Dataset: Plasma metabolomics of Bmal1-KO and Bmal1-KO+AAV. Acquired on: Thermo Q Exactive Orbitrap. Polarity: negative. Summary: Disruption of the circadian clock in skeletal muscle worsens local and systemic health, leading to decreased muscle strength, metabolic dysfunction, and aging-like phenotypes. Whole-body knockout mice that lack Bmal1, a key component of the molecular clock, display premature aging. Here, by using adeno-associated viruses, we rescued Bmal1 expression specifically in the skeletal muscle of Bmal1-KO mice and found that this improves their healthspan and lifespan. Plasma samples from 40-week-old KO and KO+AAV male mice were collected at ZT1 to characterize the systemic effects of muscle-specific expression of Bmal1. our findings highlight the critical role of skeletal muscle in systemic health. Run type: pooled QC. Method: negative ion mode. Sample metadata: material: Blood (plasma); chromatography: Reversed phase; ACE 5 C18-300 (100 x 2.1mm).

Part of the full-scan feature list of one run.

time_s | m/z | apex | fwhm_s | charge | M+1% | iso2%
5 | 160.954 | 4.2e4 | 2 | - | - | -
5 | 292.869 | 4.1e4 | 1 | - | - | -
5 | 153.900 | 3.9e4 | 2 | - | - | -
5 | 229.937 | 3.8e4 | 2 | - | - | -
5 | 103.949 | 3.5e4 | 1 | - | - | -
5 | 199.886 | 3.4e4 | 1 | - | - | -
5 | 205.935 | 3.4e4 | 2 | - | - | -
5 | 257.918 | 3.3e4 | 2 | - | - | -
5 | 185.948 | 3.3e4 | 1 | - | - | -
5 | 371.848 | 2.9e4 | 1 | - | - | -
5 | 323.872 | 2.5e4 | 1 | - | - | -
5 | 375.842 | 2.5e4 | 1 | - | - | -
5 | 161.925 | 2.5e4 | 1 | - | - | -
5 | 376.850 | 1.7e5 | 1 | - | - | -
5 | 188.913 | 1.7e5 | 1 | - | - | -
5 | 554.717 | 1.7e5 | 1 | - | - | -
5 | 320.886 | 1.7e5 | 2 | - | - | -
5 | 148.918 | 1.7e5 | 2 | - | - | -
5 | 396.787 | 1.6e5 | 1 | - | - | -
5 | 307.853 | 1.6e5 | 1 | - | - | -
5 | 264.873 | 1.5e5 | 1 | - | - | -
5 | 212.915 | 1.5e5 | 1 | - | - | -
5 | 232.902 | 1.4e5 | 1 | - | - | -
5 | 194.924 | 1.3e5 | 2 | - | - | -
5 | 386.840 | 1.2e5 | 1 | - | - | -
5 | 316.869 | 1.1e5 | 2 | 1 | 28 | 62
5 | 362.875 | 9.9e4 | 3 | 1 | 31 | -
5 | 404.845 | 9.8e4 | 1 | - | - | -
5 | 482.789 | 9.6e4 | 1 | - | - | -
5 | 154.974 | 9.1e4 | 1 | - | - | -
5 | 100.953 | 9.0e4 | 2 | - | - | -
5 | 278.853 | 8.5e4 | 1 | - | - | -
5 | 260.863 | 7.8e4 | 1 | - | - | -
5 | 250.858 | 7.3e4 | 1 | - | - | -
5 | 187.928 | 6.8e4 | 2 | - | - | -
5 | 196.921 | 6.7e4 | 2 | - | - | -
5 | 304.908 | 6.6e4 | 2 | - | - | -
5 | 410.788 | 6.4e4 | 1 | - | - | -
5 | 241.910 | 6.0e4 | 2 | - | - | -
5 | 87.925 | 5.8e4 | 2 | - | - | -
5 | 162.933 | 5.5e4 | 1 | - | - | -
5 | 204.944 | 5.4e4 | 1 | - | - | -
5 | 466.815 | 5.3e4 | 1 | - | - | -
5 | 340.854 | 5.2e4 | 2 | - | - | -
5 | 196.894 | 5.1e4 | 2 | - | - | -
5 | 238.915 | 5.0e4 | 2 | - | - | -
5 | 143.939 | 4.9e4 | 2 | - | - | -
5 | 149.936 | 4.6e4 | 31 | - | - | -
5 | 352.853 | 4.5e4 | 1 | - | - | -
5 | 235.908 | 4.4e4 | 2 | - | - | -
5 | 118.943 | 3.9e4 | 1 | - | - | -
5 | 239.903 | 3.9e4 | 3 | - | - | -
5 | 349.866 | 3.8e4 | 1 | - | - | -
5 | 334.880 | 3.8e4 | 2 | - | - | -
5 | 150.916 | 3.5e4 | 2 | - | - | -
5 | 196.884 | 3.4e4 | 2 | - | - | -
5 | 311.862 | 3.4e4 | 1 | - | - | -
5 | 266.874 | 3.3e4 | 1 | - | - | -
5 | 276.913 | 3.2e4 | 2 | - | - | -
5 | 322.898 | 3.2e4 | 1 | - | - | -
5 | 478.775 | 3.1e4 | 1 | - | - | -
5 | 388.872 | 3.0e4 | 2 | - | - | -
5 | 101.951 | 2.9e4 | 2 | - | - | -
5 | 305.860 | 2.9e4 | 1 | - | - | -
5 | 250.907 | 2.9e4 | 1 | - | - | -
5 | 123.946 | 2.8e4 | 1 | - | - | -
5 | 201.932 | 2.8e4 | 1 | - | - | -
5 | 163.941 | 2.6e4 | 2 | - | - | -
5 | 142.896 | 2.6e4 | 2 | - | - | -
5 | 242.907 | 2.4e4 | 1 | - | - | -
5 | 447.812 | 2.4e4 | 1 | - | - | -
5 | 420.841 | 2.3e4 | 1 | - | - | -
5 | 278.901 | 2.2e4 | 1 | - | - | -
5 | 392.846 | 2.0e4 | 1 | - | - | -
5 | 143.071 | 9.1e4 | 5 | 1 | 10 | -
5 | 201.921 | 2.0e4 | 2 | - | - | -
5 | 318.892 | 2.0e4 | 2 | - | - | -
5 | 129.056 | 1.6e5 | 11 | 1 | 8 | -
5 | 169.087 | 4.8e4 | 37 | - | - | -
5 | 128.035 | 4.4e4 | 7 | - | - | -
5 | 171.910 | 3.2e4 | 2 | - | - | -
5 | 219.007 | 2.4e4 | 4 | - | - | -
5 | 142.051 | 2.2e4 | 11 | - | - | -
6 | 186.934 | 1.3e5 | 2 | 1 | 5 | -
6 | 173.926 | 1.0e5 | 2 | - | - | -
6 | 115.920 | 7.9e4 | 2 | - | - | -
6 | 218.923 | 2.3e4 | 2 | - | - | -
6 | 220.939 | 7.6e4 | 33 | - | - | -
6 | 197.963 | 4.2e4 | 25 | - | - | -
6 | 254.921 | 2.6e4 | 1 | - | - | -
6 | 89.991 | 7.2e4 | 8 | - | - | -
6 | 129.976 | 6.6e4 | 29 | - | - | -
6 | 111.020 | 2.8e4 | 31 | - | - | -
7 | 159.030 | 3.7e4 | 16 | - | - | -
7 | 114.019 | 4.9e4 | 13 | - | - | -
8 | 96.960 | 9.0e4 | 3 | - | - | -
8 | 127.015 | 2.5e4 | 29 | - | - | -
8 | 141.019 | 2.9e4 | 20 | - | - | -
8 | 205.035 | 2.8e4 | 15 | - | - | -
9 | 207.050 | 9.5e4 | 37 | - | - | -
9 | 99.008 | 7.2e4 | 23 | - | - | -
9 | 147.030 | 3.0e4 | 40 | - | - | -
10 | 123.009 | 2.4e4 | 29 | - | - | -
10 | 84.990 | 3.1e4 | 30 | - | - | -
10 | 100.985 | 4.2e4 | 30 | - | - | -
11 | 177.040 | 2.1e4 | 31 | - | - | -
11 | 96.960 | 8.8e4 | 2 | - | - | -
12 | 96.960 | 8.3e4 | 1 | - | - | -
14 | 122.025 | 2.8e4 | 31 | - | - | -
15 | 89.991 | 6.8e4 | 9 | - | - | -
16 | 96.960 | 9.6e4 | 4 | - | - | -
16 | 92.006 | 5.0e4 | 11 | - | - | -
18 | 90.992 | 3.2e4 | 35 | - | - | -
19 | 96.960 | 9.5e4 | 4 | - | - | -
21 | 72.992 | 5.1e4 | 2 | - | - | -
21 | 378.917 | 2.1e4 | 28 | - | - | -
22 | 424.919 | 1.9e4 | 27 | - | - | -
22 | 96.960 | 9.5e4 | 4 | - | - | -
22 | 154.996 | 2.6e4 | 29 | - | - | -
23 | 174.002 | 2.4e4 | 25 | - | - | -
26 | 92.006 | 4.5e4 | 11 | - | - | -
27 | 96.969 | 1.3e5 | 33 | - | - | -
27 | 96.960 | 9.7e4 | 4 | - | - | -
28 | 83.036 | 2.3e4 | 28 | - | - | -
29 | 89.991 | 6.2e4 | 2 | - | - | -
30 | 384.935 | 2.4e4 | 27 | - | - | -
30 | 99.008 | 4.8e4 | 13 | 1 | 4 | -
30 | 248.960 | 1.7e5 | 29 | - | - | -
30 | 180.899 | 1.6e5 | 1 | - | - | -
30 | 170.871 | 1.3e5 | 1 | - | - | -
30 | 104.953 | 1.2e5 | 2 | - | - | -
30 | 128.959 | 9.8e4 | 2 | - | - | -
30 | 96.960 | 9.7e4 | 2 | - | - | -
30 | 110.970 | 9.5e4 | 32 | - | - | -
30 | 126.881 | 9.1e4 | 1 | - | - | -
30 | 164.927 | 7.8e4 | 26 | - | - | -
30 | 136.910 | 7.7e4 | 1 | - | - | -
30 | 172.867 | 7.3e4 | 1 | - | - | -
30 | 92.927 | 6.0e4 | 1 | - | - | -
30 | 182.896 | 5.9e4 | 1 | - | - | -
30 | 128.878 | 5.7e4 | 1 | - | - | -
30 | 238.931 | 5.2e4 | 1 | - | - | -
30 | 156.975 | 4.7e4 | 31 | - | - | -
30 | 94.925 | 3.9e4 | 1 | - | - | -
30 | 172.958 | 3.6e4 | 1 | - | - | -
30 | 164.956 | 3.5e4 | 30 | - | - | -
30 | 142.996 | 3.2e4 | 27 | - | - | -
30 | 146.983 | 2.8e4 | 20 | - | - | -
30 | 138.907 | 2.7e4 | 1 | - | - | -
30 | 312.942 | 2.6e4 | 29 | - | - | -
30 | 166.924 | 2.6e4 | 21 | - | - | -
30 | 148.949 | 2.4e4 | 4 | - | - | -
30 | 178.949 | 2.4e4 | 29 | - | - | -
30 | 248.887 | 2.3e4 | 1 | - | - | -
30 | 189.931 | 2.3e4 | 1 | - | - | -
30 | 197.902 | 2.2e4 | 1 | - | - | -
30 | 306.921 | 2.1e4 | 27 | - | - | -
30 | 264.934 | 2.0e4 | 1 | - | - | -
31 | 96.960 | 9.0e4 | 3 | - | - | -
32 | 157.011 | 1.6e5 | 28 | - | - | -
32 | 316.947 | 6.0e4 | 28 | - | - | -
32 | 88.003 | 3.3e4 | 20 | - | - | -
33 | 310.930 | 3.3e4 | 29 | - | - | -
34 | 89.991 | 7.5e4 | 9 | - | - | -
34 | 128.878 | 4.0e4 | 2 | - | - | -
34 | 215.868 | 7.7e4 | 3 | - | - | -
34 | 217.865 | 4.0e4 | 3 | - | - | -
34 | 187.873 | 2.6e4 | 3 | - | - | -
35 | 125.873 | 6.4e4 | 3 | - | - | -
35 | 127.870 | 3.8e4 | 3 | - | - | -
35 | 199.804 | 1.1e5 | 2 | - | - | -
35 | 229.959 | 7.4e4 | 3 | - | - | -
35 | 209.833 | 6.7e4 | 2 | - | - | -
35 | 161.850 | 6.1e4 | 2 | - | - | -
35 | 163.847 | 5.8e4 | 2 | - | - | -
35 | 324.910 | 3.2e4 | 2 | - | - | -
35 | 193.993 | 2.9e4 | 2 | - | - | -
35 | 201.801 | 2.4e4 | 2 | - | - | -
35 | 384.887 | 2.1e4 | 2 | - | - | -
35 | 84.008 | 2.0e4 | 29 | - | - | -
35 | 426.893 | 2.0e4 | 1 | - | - | -
35 | 204.993 | 1.3e5 | 3 | - | - | -
35 | 338.915 | 9.7e4 | 2 | - | - | -
35 | 222.984 | 9.6e4 | 3 | - | - | -
35 | 190.976 | 8.5e4 | 3 | - | - | -
35 | 208.941 | 3.6e4 | 3 | - | - | -
35 | 116.983 | 3.3e4 | 32 | - | - | -
35 | 195.968 | 3.0e4 | 2 | - | - | -
35 | 298.922 | 3.0e4 | 2 | - | - | -
35 | 184.943 | 2.9e4 | 3 | - | - | -
35 | 193.035 | 2.3e4 | 33 | - | - | -
35 | 416.898 | 2.0e4 | 2 | - | - | -
35 | 210.949 | 1.8e5 | 3 | - | - | -
35 | 225.001 | 1.6e5 | 3 | 1 | 9 | -
35 | 182.954 | 1.3e5 | 3 | - | - | -
35 | 176.998 | 1.2e5 | 3 | - | - | -
35 | 242.932 | 5.2e4 | 1 | - | - | -
35 | 444.893 | 3.9e4 | 2 | - | - | -
35 | 286.957 | 3.2e4 | 3 | - | - | -
35 | 146.951 | 2.5e4 | 2 | - | - | -
35 | 314.918 | 2.3e4 | 2 | - | - | -
35 | 212.938 | 2.3e4 | 2 | - | - | -
35 | 184.934 | 2.2e4 | 3 | - | - | -
36 | 270.928 | 1.4e5 | 2 | - | - | -
36 | 298.936 | 1.2e5 | 2 | - | - | -
36 | 162.982 | 1.2e5 | 3 | - | - | -
36 | 190.941 | 1.1e5 | 3 | - | - | -
36 | 140.954 | 1.0e5 | 2 | - | - | -
36 | 366.909 | 1.0e5 | 2 | 1 | 7 | -
36 | 182.966 | 9.9e4 | 2 | - | - | -
36 | 326.930 | 9.8e4 | 2 | - | - | -
36 | 374.931 | 8.9e4 | 2 | - | - | -
36 | 422.912 | 6.6e4 | 2 | - | - | -
36 | 192.956 | 6.5e4 | 3 | - | - | -
36 | 254.975 | 5.7e4 | 3 | - | - | -
36 | 394.919 | 5.5e4 | 3 | - | - | -
36 | 402.925 | 5.3e4 | 2 | - | - | -
36 | 270.941 | 5.2e4 | 2 | - | - | -
36 | 376.907 | 4.9e4 | 2 | - | - | -
36 | 428.925 | 4.8e4 | 2 | - | - | -
36 | 176.979 | 4.4e4 | 2 | - | - | -
36 | 295.904 | 4.4e4 | 3 | - | - | -
36 | 94.992 | 4.3e4 | 3 | - | - | -
36 | 372.936 | 4.1e4 | 1 | - | - | -
36 | 278.950 | 3.9e4 | 2 | - | - | -
36 | 220.988 | 3.8e4 | 3 | - | - | -
36 | 148.967 | 3.8e4 | 3 | - | - | -
36 | 506.915 | 3.4e4 | 1 | - | - | -
36 | 221.988 | 3.3e4 | 3 | - | - | -
36 | 316.932 | 3.3e4 | 2 | - | - | -
36 | 346.937 | 3.1e4 | 2 | - | - | -
36 | 330.907 | 2.9e4 | 1 | - | - | -
36 | 400.930 | 2.7e4 | 2 | - | - | -
36 | 216.954 | 2.3e4 | 2 | - | - | -
36 | 236.937 | 2.2e4 | 2 | - | - | -
36 | 344.941 | 2.0e4 | 2 | - | - | -
36 | 356.891 | 2.0e4 | 2 | - | - | -
36 | 194.989 | 1.1e5 | 3 | - | - | -
36 | 226.980 | 3.9e4 | 3 | - | - | -
36 | 354.926 | 3.6e4 | 2 | - | - | -
36 | 148.984 | 3.2e4 | 3 | - | - | -
36 | 179.224 | 2.7e4 | 2 | - | - | -
36 | 76.981 | 2.6e4 | 3 | - | - | -
36 | 179.225 | 3.3e4 | 2 | - | - | -
36 | 178.726 | 2.2e4 | 1 | - | - | -
36 | 368.914 | 1.1e5 | 2 | - | - | -
36 | 320.933 | 4.5e4 | 2 | - | - | -
36 | 258.951 | 4.2e4 | 3 | - | - | -
36 | 324.942 | 3.8e4 | 3 | - | - | -
36 | 408.906 | 2.6e4 | 1 | - | - | -
36 | 278.902 | 8.0e4 | 5 | - | - | -
36 | 396.913 | 7.0e4 | 3 | - | - | -
36 | 300.931 | 6.2e4 | 1 | - | - | -
36 | 312.913 | 5.4e4 | 2 | - | - | -
36 | 340.920 | 5.2e4 | 1 | - | - | -
36 | 328.926 | 3.2e4 | 1 | - | - | -
36 | 352.937 | 3.2e4 | 1 | - | - | -
36 | 436.902 | 3.1e4 | 2 | - | - | -
37 | 264.962 | 1.7e5 | 2 | 1 | 14 | -
37 | 336.934 | 1.1e5 | 3 | - | - | -
37 | 236.968 | 8.9e4 | 2 | - | - | -
37 | 348.930 | 8.8e4 | 2 | - | - | -
37 | 170.833 | 7.9e4 | 4 | - | - | -
37 | 172.830 | 4.7e4 | 4 | - | - | -
37 | 466.857 | 3.8e4 | 2 | - | - | -
37 | 284.917 | 3.6e4 | 2 | - | - | -
37 | 376.925 | 2.8e4 | 1 | - | - | -
37 | 346.889 | 2.4e4 | 3 | - | - | -
37 | 184.962 | 1.4e5 | 2 | - | - | -
37 | 406.878 | 7.7e4 | 3 | - | - | -
37 | 250.907 | 6.4e4 | 4 | - | - | -
37 | 292.957 | 5.8e4 | 2 | - | - | -
37 | 268.918 | 4.4e4 | 4 | - | - | -
37 | 296.913 | 4.0e4 | 4 | - | - | -
37 | 376.882 | 3.0e4 | 3 | - | - | -
37 | 268.946 | 1.7e5 | 2 | - | - | -
37 | 370.910 | 1.5e5 | 2 | - | - | -
37 | 410.899 | 9.9e4 | 2 | - | - | -
37 | 218.982 | 6.8e4 | 3 | - | - | -
37 | 508.841 | 5.8e4 | 2 | - | - | -
37 | 127.015 | 2.9e4 | 1 | - | - | -
37 | 398.906 | 2.6e4 | 2 | - | - | -
37 | 200.953 | 2.6e4 | 2 | - | - | -
37 | 118.966 | 2.5e4 | 2 | - | - | -
37 | 145.941 | 2.3e4 | 1 | - | - | -
37 | 290.947 | 2.3e4 | 4 | - | - | -
37 | 375.883 | 2.2e4 | 1 | - | - | -
37 | 480.843 | 2.1e4 | 2 | - | - | -
37 | 226.965 | 1.4e5 | 3 | - | - | -
37 | 350.887 | 7.4e4 | 3 | - | - | -
37 | 166.924 | 6.9e4 | 4 | - | - | -
37 | 468.850 | 6.7e4 | 2 | - | - | -
37 | 326.937 | 5.7e4 | 2 | - | - | -
37 | 404.866 | 5.3e4 | 3 | - | - | -
37 | 148.949 | 4.9e4 | 4 | - | - | -
37 | 382.905 | 4.6e4 | 2 | - | - | -
37 | 244.929 | 4.3e4 | 3 | - | - | -
37 | 440.857 | 3.9e4 | 3 | - | - | -
37 | 385.879 | 3.6e4 | 2 | - | - | -
37 | 216.930 | 3.4e4 | 3 | - | - | -
37 | 494.855 | 3.4e4 | 3 | - | - | -
37 | 446.872 | 3.3e4 | 3 | - | - | -
37 | 273.960 | 3.3e4 | 2 | - | - | -
37 | 276.912 | 2.9e4 | 2 | - | - | -
37 | 354.866 | 2.7e4 | 2 | - | - | -
37 | 264.867 | 2.4e4 | 3 | - | - | -
37 | 454.867 | 2.3e4 | 2 | - | - | -
37 | 438.896 | 2.3e4 | 2 | - | - | -
37 | 507.839 | 2.2e4 | 2 | - | - | -
37 | 372.902 | 1.5e5 | 3 | 1 | 6 | -
37 | 166.958 | 1.5e5 | 3 | - | - | -
37 | 114.988 | 1.5e5 | 3 | 1 | 16 | -
37 | 222.899 | 1.3e5 | 3 | - | - | -
37 | 268.897 | 1.2e5 | 3 | - | - | -
37 | 532.813 | 1.0e5 | 2 | - | - | -
37 | 470.844 | 9.7e4 | 3 | - | - | -
37 | 401.856 | 9.3e4 | 2 | - | - | -
37 | 262.936 | 8.8e4 | 3 | - | - | -
37 | 172.940 | 8.8e4 | 3 | - | - | -
37 | 274.932 | 7.1e4 | 2 | - | - | -
37 | 302.926 | 6.4e4 | 2 | - | - | -
37 | 399.857 | 5.6e4 | 2 | - | - | -
37 | 356.925 | 5.1e4 | 3 | 1 | 18 | 19
37 | 432.884 | 4.4e4 | 2 | - | - | -
37 | 496.847 | 4.0e4 | 2 | - | - | -
37 | 339.886 | 3.8e4 | 3 | - | - | -
37 | 338.886 | 3.2e4 | 3 | - | - | -
37 | 499.799 | 3.1e4 | 2 | - | - | -
37 | 348.886 | 3.0e4 | 2 | - | - | -
37 | 198.922 | 2.9e4 | 1 | - | - | -
37 | 349.885 | 2.9e4 | 2 | - | - | -
37 | 274.958 | 2.7e4 | 3 | - | - | -
37 | 630.756 | 2.6e4 | 2 | - | - | -
37 | 392.828 | 2.6e4 | 2 | - | - | -
37 | 241.956 | 2.5e4 | 2 | - | - | -
37 | 337.886 | 2.3e4 | 1 | - | - | -
37 | 472.874 | 2.3e4 | 2 | - | - | -
37 | 80.993 | 2.3e4 | 3 | - | - | -
37 | 498.798 | 2.2e4 | 2 | - | - | -
37 | 578.819 | 2.2e4 | 2 | - | - | -
37 | 182.946 | 2.1e4 | 4 | - | - | -
37 | 332.918 | 2.1e4 | 3 | - | - | -
37 | 322.889 | 2.0e4 | 2 | - | - | -
37 | 486.816 | 2.0e4 | 2 | - | - | -
37 | 70.998 | 1.9e4 | 1 | - | - | -
38 | 412.894 | 1.7e5 | 2 | 1 | 5 | -
38 | 434.872 | 1.5e5 | 2 | - | - | -
38 | 384.900 | 1.3e5 | 2 | - | - | -
38 | 510.836 | 1.1e5 | 2 | - | - | -
38 | 226.946 | 1.1e5 | 3 | - | - | -
38 | 418.828 | 1.1e5 | 3 | - | - | -
38 | 418.896 | 9.3e4 | 2 | 1 | 28 | -
38 | 350.926 | 9.1e4 | 3 | - | - | -
38 | 500.798 | 8.6e4 | 2 | - | - | -
38 | 316.915 | 7.4e4 | 2 | - | - | -
38 | 482.842 | 7.3e4 | 2 | - | - | -
38 | 244.902 | 7.2e4 | 3 | - | - | -
38 | 218.945 | 7.0e4 | 3 | - | - | -
38 | 400.854 | 6.6e4 | 2 | - | - | -
38 | 130.965 | 5.4e4 | 3 | - | - | -
38 | 377.881 | 5.3e4 | 3 | - | - | -
38 | 239.965 | 5.2e4 | 2 | - | - | -
38 | 332.888 | 5.1e4 | 2 | - | - | -
38 | 516.836 | 4.9e4 | 2 | - | - | -
38 | 366.885 | 4.6e4 | 2 | - | - | -
38 | 308.907 | 4.5e4 | 2 | - | - | -
38 | 248.933 | 4.4e4 | 2 | - | - | -
38 | 154.932 | 4.2e4 | 3 | - | - | -
38 | 448.866 | 4.1e4 | 2 | - | - | -
38 | 318.893 | 4.0e4 | 4 | - | - | -
38 | 210.969 | 3.5e4 | 2 | - | - | -
38 | 600.801 | 3.3e4 | 2 | - | - | -
38 | 358.887 | 3.3e4 | 2 | - | - | -
38 | 594.789 | 2.9e4 | 1 | - | - | -
38 | 572.811 | 2.8e4 | 2 | - | - | -
38 | 444.872 | 2.7e4 | 1 | - | - | -
38 | 246.937 | 2.7e4 | 3 | - | - | -
38 | 224.908 | 2.7e4 | 2 | - | - | -
38 | 536.838 | 2.5e4 | 2 | - | - | -
38 | 258.934 | 2.4e4 | 2 | - | - | -
38 | 518.833 | 2.3e4 | 1 | - | - | -
38 | 662.772 | 2.3e4 | 1 | - | - | -
38 | 608.777 | 2.1e4 | 2 | - | - | -
38 | 220.902 | 2.0e4 | 2 | - | - | -
38 | 509.838 | 2.0e4 | 2 | - | - | -
38 | 441.855 | 2.0e4 | 2 | - | - | -
38 | 266.959 | 1.5e5 | 2 | - | - | -
38 | 286.913 | 1.0e5 | 3 | - | - | -
38 | 442.853 | 9.9e4 | 2 | - | - | -
38 | 276.928 | 9.3e4 | 2 | - | - | -
38 | 222.947 | 7.8e4 | 3 | - | - | -
38 | 450.844 | 7.0e4 | 2 | - | - | -
38 | 300.938 | 6.8e4 | 2 | - | - | -
38 | 379.879 | 5.7e4 | 2 | - | - | -
38 | 328.933 | 5.5e4 | 2 | - | - | -
38 | 360.881 | 5.2e4 | 3 | - | - | -
38 | 350.908 | 4.9e4 | 2 | - | - | -
38 | 191.931 | 4.4e4 | 4 | - | - | -
38 | 302.884 | 4.3e4 | 3 | - | - | -
38 | 351.884 | 4.1e4 | 2 | - | - | -
